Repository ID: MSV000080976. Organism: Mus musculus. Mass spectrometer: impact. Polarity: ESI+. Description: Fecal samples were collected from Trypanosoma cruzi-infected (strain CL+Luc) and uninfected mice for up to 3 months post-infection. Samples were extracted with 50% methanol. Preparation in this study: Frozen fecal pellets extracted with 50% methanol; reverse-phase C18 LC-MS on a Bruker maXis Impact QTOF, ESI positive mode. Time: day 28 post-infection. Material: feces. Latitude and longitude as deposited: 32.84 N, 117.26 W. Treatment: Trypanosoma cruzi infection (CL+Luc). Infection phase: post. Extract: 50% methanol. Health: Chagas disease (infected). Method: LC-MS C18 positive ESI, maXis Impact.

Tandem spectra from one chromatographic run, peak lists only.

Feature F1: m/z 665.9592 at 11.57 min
117.098(35)
157.127(32)
226.958(43)
438.289(39)
453.294(31)
467.308(36)
475.311(29)
496.329(35)
663.446(93)
663.698(86)
663.941(69)
664.193(37)
664.440(43)
665.956(100)

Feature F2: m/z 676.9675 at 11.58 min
117.097(58)
389.253(61)
409.270(69)
447.294(54)
497.323(55)
519.345(53)
525.352(51)
555.370(64)
563.372(50)
584.387(51)
656.446(58)
674.708(96)
675.455(67)
676.965(100)

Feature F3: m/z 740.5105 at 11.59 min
117.098(4)
402.264(4)
409.270(4)
431.283(5)
438.291(5)
447.295(4)
460.305(5)
467.313(4)
489.325(5)
496.334(4)
518.344(4)
547.367(4)
737.503(4)
740.511(100)

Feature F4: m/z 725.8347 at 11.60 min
389.255(6)
409.271(7)
438.291(8)
447.295(7)
467.312(8)
496.334(7)
505.338(6)
525.353(6)
563.379(5)
621.420(6)
679.463(7)
706.156(8)
706.489(7)
725.835(100)

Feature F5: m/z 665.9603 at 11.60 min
87.052(35)
133.092(37)
226.956(58)
409.267(37)
467.311(50)
475.309(36)
496.328(37)
525.349(37)
554.372(37)
663.443(73)
663.694(67)
663.946(60)
664.198(36)
665.957(100)

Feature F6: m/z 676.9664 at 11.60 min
117.097(64)
133.093(77)
175.139(74)
409.268(60)
432.272(62)
460.304(59)
496.337(66)
525.859(63)
533.354(79)
554.378(71)
656.444(62)
674.446(67)
675.454(100)
676.968(82)

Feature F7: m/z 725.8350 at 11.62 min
380.250(5)
389.254(5)
409.270(7)
438.291(8)
447.295(8)
467.312(8)
496.332(7)
505.336(6)
525.354(5)
554.374(4)
563.378(5)
621.420(6)
679.461(7)
725.835(100)

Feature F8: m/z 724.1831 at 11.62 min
380.249(66)
389.255(77)
409.271(100)
438.291(91)
447.295(96)
467.312(95)
496.333(87)
505.337(92)
525.353(66)
563.377(75)
621.419(80)
679.463(93)
720.828(63)
721.163(91)

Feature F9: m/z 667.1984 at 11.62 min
117.099(5)
226.957(7)
388.248(4)
417.265(4)
424.278(5)
431.286(4)
438.286(4)
453.296(5)
467.307(5)
475.313(5)
482.319(5)
525.356(6)
663.951(4)
667.199(100)

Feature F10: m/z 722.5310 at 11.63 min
380.250(52)
389.254(66)
409.272(92)
438.292(96)
438.793(48)
447.296(85)
467.311(100)
496.332(92)
505.336(64)
525.355(65)
563.377(61)
621.420(64)
679.461(79)
720.827(57)

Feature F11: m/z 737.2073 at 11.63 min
117.097(78)
402.262(80)
409.271(68)
431.283(94)
433.279(72)
438.292(90)
460.304(100)
467.310(92)
489.324(89)
496.333(75)
505.336(69)
518.348(72)
679.461(69)
723.487(75)

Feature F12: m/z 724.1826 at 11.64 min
117.098(65)
380.250(56)
389.254(72)
409.270(94)
438.291(100)
447.295(89)
467.312(97)
496.332(92)
505.339(86)
525.352(70)
554.375(58)
563.377(75)
621.420(78)
679.462(87)

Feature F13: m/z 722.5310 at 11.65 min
117.097(51)
380.250(62)
389.254(64)
409.269(81)
438.291(91)
447.296(79)
467.312(100)
496.333(96)
505.337(76)
525.354(73)
554.373(49)
563.378(56)
621.422(69)
679.461(75)

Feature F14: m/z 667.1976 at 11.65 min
117.097(4)
157.130(4)
226.955(6)
380.249(4)
409.270(6)
438.287(5)
467.312(5)
496.332(6)
505.331(4)
525.352(4)
525.855(4)
554.378(5)
563.373(4)
667.198(100)

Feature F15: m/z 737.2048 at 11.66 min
117.097(85)
402.263(79)
409.272(80)
431.285(98)
438.292(84)
447.294(71)
460.304(87)
467.313(86)
489.325(100)
496.335(82)
505.338(72)
518.346(82)
679.461(71)
723.488(71)

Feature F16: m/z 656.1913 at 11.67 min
117.097(4)
417.266(4)
424.279(4)
432.272(4)
438.287(5)
439.285(4)
447.287(4)
453.300(4)
511.336(4)
526.350(5)
540.362(4)
563.374(4)
569.379(5)
656.191(100)

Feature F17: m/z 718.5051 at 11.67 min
117.097(75)
175.138(72)
380.249(51)
389.254(82)
409.269(73)
438.291(82)
447.296(100)
467.312(80)
496.333(85)
505.336(79)
525.354(51)
563.380(77)
621.420(80)
679.462(75)

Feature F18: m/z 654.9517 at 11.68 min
438.290(56)
446.288(45)
453.301(60)
477.305(49)
482.312(51)
496.335(53)
497.325(48)
505.337(52)
511.343(57)
621.418(53)
651.425(45)
652.438(78)
652.686(100)
652.937(66)

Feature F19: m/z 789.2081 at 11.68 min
117.097(5)
175.138(4)
389.252(4)
409.269(3)
438.290(3)
446.288(4)
447.293(4)
475.312(4)
504.329(4)
505.337(4)
737.503(3)
740.176(4)
740.509(5)
789.209(100)

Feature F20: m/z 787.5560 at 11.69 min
117.097(92)
157.127(67)
175.138(100)
446.288(74)
475.304(74)
496.335(70)
504.329(91)
563.380(88)
621.421(82)
740.178(88)
740.505(77)
740.845(78)
784.203(80)
784.536(68)

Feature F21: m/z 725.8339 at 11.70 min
380.249(4)
389.253(4)
409.270(6)
438.290(7)
447.295(6)
467.311(7)
496.332(6)
505.336(5)
525.353(5)
554.374(4)
563.377(5)
621.419(5)
679.460(6)
725.834(100)

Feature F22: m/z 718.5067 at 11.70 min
117.097(82)
175.139(64)
380.248(53)
389.254(65)
409.270(78)
438.291(94)
447.295(100)
467.311(88)
496.333(81)
505.336(77)
525.353(54)
563.378(64)
621.420(66)
679.461(75)

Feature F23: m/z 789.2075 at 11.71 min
117.098(3)
409.270(3)
438.288(4)
446.291(3)
447.292(4)
467.312(4)
475.312(4)
504.328(4)
533.349(3)
562.373(3)
621.419(3)
740.173(3)
740.514(5)
789.207(100)

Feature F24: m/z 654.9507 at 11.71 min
233.179(75)
381.246(69)
389.247(86)
409.267(92)
438.289(90)
438.789(66)
447.290(67)
453.297(68)
482.315(81)
496.329(74)
554.377(67)
651.431(87)
652.431(100)
652.694(69)

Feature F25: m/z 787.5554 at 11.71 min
117.097(63)
175.139(85)
417.269(77)
446.288(100)
447.292(72)
467.312(81)
475.309(80)
496.332(82)
505.337(72)
533.348(72)
563.371(61)
737.504(65)
740.511(65)
784.538(63)

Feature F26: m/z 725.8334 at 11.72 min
117.097(3)
380.248(4)
389.253(5)
409.269(5)
438.291(7)
447.294(5)
467.311(7)
496.332(6)
505.335(4)
525.353(5)
563.377(4)
621.420(4)
679.460(5)
725.834(100)

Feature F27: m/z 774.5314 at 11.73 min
117.098(4)
409.270(4)
424.276(4)
438.291(4)
447.296(4)
453.297(5)
482.315(4)
496.332(4)
511.336(4)
540.357(4)
725.497(11)
725.834(12)
726.168(6)
774.532(100)

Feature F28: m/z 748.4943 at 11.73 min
725.499(94)
725.833(100)
726.170(72)
726.502(43)
726.835(19)
727.170(7)
744.841(24)
745.177(32)
745.516(24)
745.849(15)
746.185(6)

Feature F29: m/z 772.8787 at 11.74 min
117.097(41)
175.137(32)
438.293(38)
453.294(37)
467.309(32)
482.318(41)
511.336(39)
725.498(86)
725.832(100)
726.166(55)
737.505(31)
769.521(32)
769.863(51)
770.193(32)

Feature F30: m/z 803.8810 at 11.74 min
117.096(5)
157.128(4)
409.266(4)
438.289(4)
439.281(4)
467.309(4)
497.325(5)
526.340(4)
555.361(4)
725.836(6)
726.166(5)
795.544(4)
797.524(4)
803.883(100)

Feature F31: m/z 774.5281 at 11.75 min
424.272(4)
438.292(4)
447.295(4)
453.295(4)
467.311(4)
482.315(4)
511.333(4)
540.358(4)
679.458(4)
725.497(8)
725.832(11)
726.169(5)
737.501(4)
774.531(100)

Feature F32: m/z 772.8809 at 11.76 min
117.097(55)
175.136(41)
424.274(43)
438.289(40)
453.293(48)
482.314(39)
511.335(44)
569.378(44)
679.461(45)
725.498(99)
725.830(100)
726.167(68)
726.498(43)
737.500(41)

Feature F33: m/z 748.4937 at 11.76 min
725.498(81)
725.832(100)
726.168(62)
726.500(40)
726.835(15)
727.168(7)
744.842(39)
745.177(53)
745.514(38)
745.845(20)
746.178(10)

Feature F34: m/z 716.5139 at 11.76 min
380.249(30)
389.252(24)
409.270(30)
438.289(36)
447.294(32)
467.309(37)
496.332(31)
505.336(27)
525.353(27)
621.418(24)
679.459(26)
714.476(62)
714.727(100)
714.980(81)

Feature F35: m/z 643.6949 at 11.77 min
117.096(42)
447.294(51)
453.301(37)
467.311(36)
467.816(45)
475.310(37)
496.332(40)
504.329(40)
541.354(42)
640.408(98)
640.915(100)
641.421(75)
641.682(40)
641.927(45)

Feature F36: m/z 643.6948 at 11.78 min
117.097(44)
389.256(45)
402.262(55)
431.288(45)
518.357(46)
525.853(58)
541.346(59)
547.368(50)
554.364(47)
640.409(100)
640.909(100)
641.419(93)
641.676(46)
641.934(68)

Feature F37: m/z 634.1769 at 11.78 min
90.983(5)
158.969(7)
226.955(18)
395.255(3)
409.267(3)
439.285(5)
460.301(4)
467.309(3)
482.321(3)
482.820(3)
630.924(4)
631.406(10)
632.411(6)
634.177(100)

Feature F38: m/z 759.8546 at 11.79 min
117.097(8)
402.261(4)
431.282(4)
438.290(5)
447.297(4)
460.309(5)
496.333(4)
518.342(4)
525.352(4)
737.503(4)
740.174(12)
740.509(16)
740.844(7)
759.856(100)

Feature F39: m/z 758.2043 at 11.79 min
175.138(26)
431.285(34)
438.289(23)
447.292(22)
467.313(24)
505.334(25)
518.341(21)
679.459(23)
740.174(44)
740.509(39)
754.853(76)
755.184(100)
755.520(91)
755.854(40)

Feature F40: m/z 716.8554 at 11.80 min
117.097(31)
175.139(29)
409.268(30)
438.289(37)
447.295(40)
467.311(33)
496.334(31)
505.334(36)
621.418(23)
679.460(25)
714.477(67)
714.729(100)
714.979(81)
715.226(50)

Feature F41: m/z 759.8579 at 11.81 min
99.088(5)
117.097(4)
409.271(5)
438.294(5)
447.294(5)
460.305(6)
467.311(6)
489.324(6)
496.334(6)
518.346(5)
740.175(8)
740.511(10)
740.843(5)
759.859(100)

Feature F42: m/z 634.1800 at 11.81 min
90.985(3)
158.969(6)
226.956(13)
409.267(4)
438.293(7)
460.304(3)
467.316(3)
482.323(3)
490.311(3)
496.333(4)
569.392(3)
631.407(8)
632.413(5)
634.179(100)

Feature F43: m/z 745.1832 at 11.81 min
380.251(7)
409.270(11)
438.291(8)
467.312(11)
496.333(8)
679.459(8)
725.501(66)
725.835(69)
726.170(44)
726.502(19)
726.839(9)
737.504(8)
741.509(14)
745.182(100)

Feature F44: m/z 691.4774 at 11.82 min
117.097(47)
133.093(37)
395.257(39)
446.291(35)
496.328(36)
505.334(34)
555.871(35)
562.372(37)
584.392(39)
688.958(53)
689.210(89)
689.455(100)
689.718(66)
691.468(66)

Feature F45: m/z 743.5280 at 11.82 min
117.098(5)
438.293(5)
467.310(5)
496.334(5)
725.499(28)
725.836(30)
726.168(16)
726.506(6)
740.175(66)
740.511(100)
740.845(64)
741.179(35)
741.512(13)
741.848(5)

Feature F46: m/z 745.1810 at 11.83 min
389.254(7)
409.269(8)
438.292(10)
447.297(7)
467.314(10)
496.334(8)
679.461(7)
725.500(47)
725.835(52)
726.168(29)
726.504(12)
737.501(8)
741.512(8)
745.182(100)

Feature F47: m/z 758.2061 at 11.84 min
117.097(92)
431.283(84)
438.290(76)
447.297(83)
460.305(96)
467.311(70)
489.324(87)
496.332(79)
518.347(92)
549.361(63)
740.175(65)
754.850(95)
755.182(100)
755.518(71)

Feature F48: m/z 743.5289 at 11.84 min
380.251(8)
438.290(9)
447.295(10)
467.310(11)
496.334(10)
725.499(35)
725.832(33)
726.170(18)
737.497(8)
740.175(69)
740.510(100)
740.844(64)
741.179(31)
741.514(13)

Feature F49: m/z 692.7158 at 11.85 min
117.098(8)
133.094(6)
175.136(5)
417.266(5)
424.277(5)
439.286(6)
467.310(6)
496.333(5)
504.327(5)
525.357(5)
612.416(5)
689.204(5)
689.454(11)
692.715(100)

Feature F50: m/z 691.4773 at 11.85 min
175.138(42)
226.958(34)
389.254(34)
410.262(31)
431.284(36)
439.280(40)
453.298(42)
496.331(34)
518.341(31)
613.413(33)
688.961(57)
689.211(88)
689.458(100)
691.467(44)

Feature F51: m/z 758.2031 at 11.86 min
117.098(89)
402.262(70)
431.280(76)
433.280(70)
438.288(78)
447.295(79)
460.303(97)
467.311(100)
489.323(79)
496.332(89)
518.345(82)
679.462(77)
737.506(75)
755.185(77)

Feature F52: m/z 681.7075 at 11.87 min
117.098(4)
438.289(4)
447.289(4)
504.331(5)
511.336(5)
512.328(5)
526.341(5)
591.387(6)
678.208(12)
678.445(7)
678.707(8)
678.954(5)
679.460(6)
681.709(100)

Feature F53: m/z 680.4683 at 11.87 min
175.137(29)
381.236(22)
417.263(21)
533.350(26)
562.374(23)
613.415(24)
667.439(25)
677.408(100)
677.949(64)
678.206(98)
678.450(93)
678.706(37)
678.955(40)
680.466(30)

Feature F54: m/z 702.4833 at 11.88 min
226.955(100)
438.291(33)
447.290(36)
467.311(33)
489.327(33)
496.333(46)
583.394(32)
679.463(47)
681.957(70)
682.211(38)
682.463(34)
698.955(61)
699.462(55)
702.480(49)

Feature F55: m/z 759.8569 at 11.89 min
117.098(3)
402.261(3)
409.270(4)
431.282(3)
433.278(3)
438.288(5)
460.303(4)
467.311(4)
489.324(4)
496.335(4)
518.344(4)
547.365(3)
723.488(4)
759.857(100)

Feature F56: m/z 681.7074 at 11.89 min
133.093(5)
417.263(5)
424.278(4)
431.279(4)
446.289(4)
467.312(4)
482.318(4)
511.337(5)
526.344(4)
678.208(7)
678.450(10)
678.705(7)
679.457(5)
681.707(100)

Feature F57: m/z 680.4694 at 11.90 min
117.097(26)
417.269(23)
438.286(27)
447.289(25)
475.306(32)
504.333(33)
677.409(100)
677.708(21)
677.956(64)
678.203(81)
678.436(56)
678.703(23)
678.959(28)
680.460(32)

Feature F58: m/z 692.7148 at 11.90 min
117.097(4)
175.139(5)
371.242(4)
409.267(6)
438.295(7)
446.290(5)
467.311(6)
489.330(5)
496.330(5)
525.351(6)
554.374(5)
681.449(4)
689.454(6)
692.714(100)

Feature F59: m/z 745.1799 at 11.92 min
380.251(5)
409.271(7)
438.290(8)
447.294(6)
467.312(8)
496.331(7)
525.352(5)
554.375(5)
563.377(5)
679.462(5)
725.498(6)
725.834(6)
737.502(6)
745.181(100)

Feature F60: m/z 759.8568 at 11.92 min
117.097(4)
402.262(3)
409.270(4)
431.281(5)
438.290(4)
447.294(4)
460.305(4)
467.311(4)
489.321(5)
496.333(3)
518.347(3)
679.456(3)
737.500(3)
759.856(100)
